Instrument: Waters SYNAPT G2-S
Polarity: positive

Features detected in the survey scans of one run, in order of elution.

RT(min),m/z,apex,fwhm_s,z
13.17,322.164,4.1e2,24,-
13.17,570.449,3.9e2,10,-
13.17,376.351,3.6e2,41,-
13.20,305.058,3.1e2,8,-
13.22,677.573,5.5e2,20,-
13.23,291.083,5.5e2,19,-
13.23,305.061,5.0e2,15,-
13.23,222.070,4.4e2,50,-
13.23,613.176,3.7e2,19,-
13.23,630.272,3.4e2,23,-
13.25,611.179,6.5e2,6,-
13.25,471.178,5.2e2,26,-
13.25,472.164,4.4e2,16,-
13.25,458.157,4.2e2,20,-
13.25,422.189,3.6e2,9,-
13.25,338.159,3.5e2,28,-
13.25,319.127,3.3e2,8,-
13.25,532.234,3.1e2,16,-
13.27,232.064,5.9e2,48,-
13.27,332.109,5.8e2,21,-
13.27,408.174,5.7e2,23,-
13.27,303.062,5.5e2,25,-
13.27,416.107,3.2e2,40,-
13.27,292.120,3.0e2,11,-
13.27,614.477,2.8e2,18,-
13.29,286.067,6.0e2,12,-
13.29,528.191,5.9e2,16,-
13.29,471.174,5.3e2,10,-
13.29,474.181,4.0e2,17,-
13.29,303.084,3.6e2,35,-
13.29,848.911,3.2e2,12,-
13.29,471.111,3.2e2,8,-
13.29,443.328,3.2e2,7,-
13.30,300.110,5.2e2,18,-
13.30,186.070,4.6e2,21,-
13.30,779.646,4.1e2,21,-
13.30,276.103,3.9e2,25,-
13.30,836.221,3.3e2,25,-
13.30,269.300,3.1e2,23,-
13.30,487.145,3.0e2,13,-
13.30,506.269,2.9e2,17,-
13.32,230.093,5.8e2,21,-
13.32,259.058,4.7e2,29,-
13.32,439.165,4.7e2,36,-
13.32,335.136,4.2e2,29,-
13.32,537.158,3.1e2,29,-
13.32,253.115,2.9e2,6,-
13.32,300.215,2.8e2,6,-
13.34,318.072,6.5e2,12,-
13.34,361.064,5.4e2,10,-
13.34,448.127,4.8e2,41,-
13.34,429.233,4.2e2,24,-
13.34,588.201,4.1e2,23,-
13.34,848.408,3.5e2,5,-
13.35,512.408,4.9e2,65,-
13.35,361.120,4.6e2,35,-
13.35,332.183,4.4e2,25,-
13.35,355.362,4.1e2,12,-
13.35,667.549,3.8e2,20,-
13.35,268.260,3.7e2,18,-
13.35,333.050,3.3e2,10,-
13.35,345.112,3.1e2,10,-
13.37,752.631,5.6e2,17,-
13.37,290.069,4.9e2,18,-
13.37,186.103,4.7e2,39,-
13.39,814.583,4.0e2,7,-
13.39,374.336,3.8e2,85,-
13.39,429.312,3.0e2,8,-
13.39,365.103,2.8e2,14,-
13.41,572.227,4.6e2,93,-
13.41,304.082,3.9e2,17,-
13.41,599.225,3.6e2,44,-
13.41,800.581,3.3e2,39,-
13.41,475.127,2.9e2,4,-
13.41,335.336,2.8e2,21,-
13.42,389.108,4.9e2,12,-
13.42,556.434,4.6e2,26,-
13.42,813.388,3.4e2,14,-
13.42,364.137,3.0e2,19,-
13.44,258.076,3.9e2,35,-
13.44,349.325,2.7e2,34,-
13.47,772.345,3.7e2,13,-
13.47,328.351,2.9e2,18,-
13.49,471.179,2.8e2,7,-
13.50,326.373,5.8e2,34,-
13.52,432.175,3.3e2,12,-
13.54,247.037,3.0e2,7,-
13.55,258.275,3.8e2,48,-
13.66,305.059,3.2e2,10,-
13.67,296.291,5.1e2,26,-
13.67,468.381,3.8e2,27,-
13.69,247.037,3.9e2,46,-
13.69,556.430,3.5e2,18,-
13.69,309.143,3.0e2,13,-
13.71,403.145,5.6e2,28,-
13.71,487.150,4.4e2,12,-
13.71,454.155,3.9e2,24,-
13.71,470.132,3.7e2,26,-
13.71,373.135,3.6e2,36,-
13.74,311.129,5.2e2,7,-
13.74,310.161,4.6e2,8,-
13.74,335.338,4.0e2,8,-
13.74,355.362,3.6e2,13,-
13.74,331.095,3.5e2,7,-
13.74,272.091,3.4e2,13,-
13.74,506.271,3.0e2,15,-
13.75,345.092,4.3e2,6,-
13.75,458.155,3.6e2,17,-
13.75,258.077,3.0e2,39,-
13.75,644.485,3.0e2,14,-
13.77,304.080,4.0e2,7,-
13.77,318.092,3.6e2,14,-
13.77,276.103,3.2e2,13,-
13.79,345.108,2.9e2,8,-
13.81,401.132,5.8e2,12,-
13.81,712.595,4.3e2,20,-
13.81,282.088,3.8e2,10,-
13.81,429.234,3.7e2,19,-
13.81,683.576,2.9e2,7,-
13.82,724.651,4.9e2,12,-
13.82,413.260,4.2e2,72,-
13.82,186.104,4.1e2,7,-
13.82,289.088,3.7e2,12,-
13.82,277.068,3.5e2,22,-
13.82,333.057,3.4e2,9,-
13.84,154.084,5.8e2,41,-
13.84,420.235,4.6e2,12,-
13.84,400.135,4.3e2,21,-
13.84,429.081,4.1e2,4,-
13.84,416.106,3.5e2,26,-
13.84,329.102,3.3e2,8,-
13.84,103.955,2.8e2,12,-
13.86,689.194,6.0e2,14,-
13.86,447.129,4.8e2,20,-
13.86,556.435,4.2e2,9,-
13.86,263.052,4.1e2,11,-
13.86,432.103,3.0e2,10,-
13.87,837.229,5.9e2,6,-
13.87,291.081,3.9e2,14,-
13.87,199.178,3.2e2,20,-
13.89,232.064,6.2e2,16,-
13.89,782.136,3.9e2,18,-
13.89,361.118,3.5e2,27,-
13.89,186.071,3.2e2,26,-
13.89,317.079,3.1e2,15,-
13.91,229.048,5.7e2,19,-
13.91,766.525,3.8e2,5,-
13.91,283.084,3.1e2,17,-
13.91,707.118,3.0e2,34,-
13.93,389.391,3.0e2,24,-
13.93,767.635,2.9e2,17,-
13.94,766.506,6.4e2,9,-
13.94,692.604,3.3e2,6,-
13.96,703.537,3.7e2,11,-
13.96,393.242,3.2e2,15,-
13.98,781.138,6.5e2,17,-
13.98,682.569,5.5e2,27,-
13.98,332.183,4.1e2,13,-
14.01,744.556,6.2e2,9,-
14.01,740.618,4.3e2,9,-
14.01,460.471,4.1e2,27,-
14.01,432.174,3.5e2,7,-
14.01,300.213,3.1e2,21,-
14.01,329.098,2.9e2,7,-
14.02,278.098,6.5e2,44,-
14.02,368.419,5.7e2,18,-
14.02,768.526,4.3e2,9,-
14.02,361.065,3.7e2,50,-
14.02,730.536,2.9e2,16,-
14.04,394.434,4.3e2,23,-
14.04,304.080,3.6e2,8,-
14.04,544.164,3.4e2,6,-
14.04,712.599,3.3e2,17,-
14.04,570.450,3.2e2,18,-
14.04,431.155,2.9e2,7,-
14.06,838.216,5.8e2,9,-
14.06,276.101,3.4e2,13,-
14.06,401.978,2.8e2,26,-
14.07,780.626,4.1e2,16,-
14.07,528.502,4.0e2,14,-
14.07,745.557,3.5e2,21,-
14.07,432.170,3.1e2,4,-
14.09,295.128,6.6e2,11,-
14.09,269.299,4.2e2,29,-
14.09,289.087,3.7e2,17,-
14.11,401.116,6.2e2,5,-
14.11,729.564,4.6e2,13,-
14.11,324.979,3.3e2,9,-
14.11,789.476,3.1e2,12,-
14.13,417.028,6.0e2,19,-
14.13,196.877,3.3e2,13,-
14.13,332.056,3.0e2,30,-
14.13,704.519,2.9e2,6,-
14.14,261.072,5.5e2,44,-
14.14,290.072,5.1e2,19,-
14.14,197.078,4.8e2,20,-
14.14,614.173,4.4e2,9,-
14.14,818.210,3.7e2,11,-
14.16,290.068,6.0e2,25,-
14.16,780.637,4.9e2,6,-
14.16,305.057,4.0e2,21,-
14.16,232.064,3.7e2,18,-
14.16,356.368,3.3e2,13,-
14.16,729.548,3.3e2,10,-
14.18,723.643,5.1e2,14,-
14.18,300.109,3.9e2,7,-
14.18,345.093,3.6e2,21,-
14.18,303.063,2.7e2,16,-
14.18,645.566,2.7e2,7,-
14.19,745.585,6.4e2,19,1
14.19,265.018,5.7e2,10,-
14.21,814.621,3.3e2,18,-
14.21,402.978,3.2e2,14,-
14.21,248.055,2.9e2,10,-
14.23,327.961,5.4e2,35,-
14.23,401.121,4.9e2,8,-
14.23,303.083,3.9e2,41,-
14.23,387.125,3.8e2,23,-
14.23,788.608,3.6e2,14,-
14.23,265.022,3.0e2,9,-
14.23,269.975,2.8e2,31,-
14.25,430.084,6.1e2,42,-
14.25,489.043,4.5e2,8,-
14.25,814.631,4.0e2,53,-
14.25,789.616,3.9e2,10,-
14.25,335.336,3.8e2,12,-
14.25,675.557,3.7e2,10,-
14.25,603.531,3.6e2,10,-
14.25,802.594,3.5e2,12,-
14.27,343.010,6.1e2,55,-
14.27,223.061,4.4e2,51,-
14.27,785.597,4.1e2,11,-
14.27,724.659,3.1e2,14,-
14.27,563.065,3.0e2,28,-
14.27,393.243,3.0e2,28,-
14.29,705.605,6.3e2,17,-
14.29,760.580,4.7e2,73,-
14.29,371.059,3.7e2,24,-
14.29,802.626,3.5e2,30,-
14.29,773.594,3.0e2,12,-
14.29,832.673,3.0e2,12,-
14.31,291.989,3.8e2,17,-
14.31,346.065,3.2e2,8,-
14.31,572.598,2.8e2,9,-
14.33,209.009,5.9e2,25,-
14.33,780.628,4.6e2,22,-
14.33,785.649,3.2e2,9,-
14.33,371.096,2.8e2,26,-
14.34,794.640,5.5e2,26,-
14.34,403.097,3.8e2,18,-
14.34,678.574,3.1e2,22,-
14.34,268.993,2.9e2,14,-
14.36,766.680,6.5e2,12,-
14.36,841.648,5.7e2,11,-
14.36,343.987,5.3e2,14,-
14.36,827.647,4.9e2,16,-
14.36,813.623,4.8e2,21,-
14.36,816.599,4.2e2,6,-
14.36,761.586,3.5e2,25,-
14.36,286.985,2.9e2,20,-
14.36,468.382,2.9e2,16,-
14.38,703.530,5.2e2,6,-
14.38,825.684,5.1e2,31,-
14.38,818.653,4.4e2,10,-
14.38,836.750,4.0e2,8,1
14.38,267.994,3.3e2,8,-
14.38,792.669,3.3e2,12,-
14.39,504.101,5.9e2,32,-
14.39,818.708,4.0e2,26,-
14.39,706.119,3.6e2,17,-
14.39,523.462,3.4e2,10,-
14.39,237.074,2.8e2,18,-
14.41,774.558,6.2e2,32,-
14.41,815.698,5.8e2,26,-
14.41,801.632,5.5e2,8,-
14.41,744.584,5.3e2,23,-
14.41,789.624,5.2e2,24,1
14.41,802.593,4.9e2,14,-
14.41,563.493,4.9e2,25,-
14.41,328.958,4.8e2,25,-
14.41,505.101,3.9e2,16,-
14.41,746.553,3.4e2,35,-
14.41,767.682,2.9e2,9,-
14.43,806.709,6.3e2,17,-
14.43,677.578,4.3e2,9,-
14.43,754.681,3.9e2,17,-
14.43,329.100,3.6e2,26,-
14.43,303.083,3.1e2,4,-
14.45,418.237,5.7e2,16,-
14.45,248.055,3.3e2,16,-
14.45,272.091,3.2e2,41,-
14.45,745.541,3.0e2,11,-
14.46,340.372,6.4e2,15,-
14.46,668.610,4.7e2,20,-
14.46,804.640,4.6e2,13,-
14.46,838.761,4.5e2,7,-
14.46,431.080,4.5e2,41,-
14.46,832.728,3.8e2,19,-
14.46,474.994,3.1e2,12,-
14.46,705.517,2.8e2,11,-
14.48,537.480,4.7e2,19,-
14.48,813.682,4.5e2,17,-
14.48,575.494,4.3e2,23,-
14.48,490.049,4.1e2,53,-
14.48,703.537,3.7e2,5,-
14.48,769.700,3.6e2,15,-
14.48,799.666,3.5e2,24,-
14.48,600.458,3.0e2,11,-
14.50,816.646,6.5e2,6,-
14.50,787.608,6.5e2,6,-
14.50,283.045,6.2e2,27,-
14.50,827.636,5.5e2,29,-
14.50,781.700,3.8e2,22,-
14.50,828.703,3.8e2,24,-
14.50,807.707,3.4e2,23,-
14.50,404.090,3.1e2,12,-
14.50,839.695,3.1e2,12,-
14.50,768.624,2.8e2,11,-
14.50,209.169,2.7e2,10,-
14.51,523.465,4.1e2,20,-
14.51,308.020,3.4e2,30,-
14.51,286.985,3.4e2,6,-
14.51,310.197,3.3e2,19,-
14.51,846.749,3.2e2,17,-
14.51,731.618,3.2e2,13,-
14.54,809.727,6.0e2,22,-
14.54,842.658,5.9e2,14,-
14.54,801.579,5.3e2,20,-
14.54,695.623,5.0e2,7,-
14.54,549.479,4.6e2,29,-
14.54,780.686,4.3e2,10,-
14.54,473.127,3.8e2,23,-
14.54,217.102,3.2e2,18,-
14.56,357.007,6.1e2,23,-
14.56,577.118,4.8e2,51,-
14.56,360.082,4.0e2,21,-
14.56,828.643,3.8e2,33,-
14.56,751.547,3.1e2,10,-
14.56,833.735,3.0e2,7,-
14.56,353.300,2.8e2,17,-
14.58,827.697,4.7e2,16,-
14.58,505.092,4.3e2,20,-
14.58,625.541,3.5e2,8,-
14.58,209.171,3.0e2,22,-
14.58,361.063,2.9e2,8,-
14.58,509.448,2.8e2,8,-
14.59,745.553,5.0e2,13,-
14.59,778.652,4.2e2,7,-
14.59,679.583,3.8e2,21,-
14.59,816.637,3.8e2,5,-
14.59,337.228,3.6e2,13,-
14.59,338.339,3.6e2,13,-
14.59,304.080,3.3e2,14,-
14.59,180.100,3.0e2,9,-
14.59,333.055,2.9e2,12,-
14.61,792.662,5.7e2,5,-
14.61,489.047,5.4e2,31,-
14.61,801.682,5.3e2,21,-
14.61,829.721,4.5e2,17,-
14.61,371.096,4.3e2,31,-
14.61,577.511,3.9e2,13,-
14.61,834.733,3.9e2,6,-
14.61,693.569,3.3e2,9,-
14.63,800.588,5.6e2,8,-
14.63,752.632,4.7e2,18,-
14.63,352.119,3.6e2,15,-
14.63,663.446,3.5e2,21,-
14.63,526.423,3.0e2,31,-
14.63,536.605,3.0e2,20,-
14.63,275.089,2.7e2,5,-
14.65,704.525,4.9e2,20,-
14.65,615.177,3.9e2,17,-
14.65,816.648,3.2e2,11,-
14.65,185.060,3.0e2,15,-
14.65,429.232,2.7e2,9,-
14.66,738.618,6.5e2,6,-
14.66,825.761,5.9e2,30,-
14.66,294.169,3.7e2,28,-
14.66,833.677,2.8e2,14,-
14.68,823.740,5.5e2,5,-
14.68,829.710,4.9e2,18,1
14.68,209.162,3.4e2,6,-
14.68,793.665,3.4e2,7,-
14.68,732.539,3.2e2,15,-
14.70,401.210,6.6e2,23,-
14.70,838.772,6.1e2,18,-
14.70,800.565,5.0e2,6,-
14.70,667.551,4.7e2,17,-
14.70,842.626,4.1e2,19,-
14.70,537.477,3.2e2,12,-
14.70,615.168,3.1e2,28,-
14.70,768.624,2.9e2,7,-
14.70,208.094,2.9e2,17,-
14.72,786.600,5.8e2,30,-
14.72,832.678,5.1e2,22,-
14.72,704.510,4.5e2,31,-
14.72,745.545,4.1e2,6,1
14.72,802.587,4.1e2,38,-
14.72,418.240,3.8e2,10,-
14.72,373.065,3.7e2,41,-
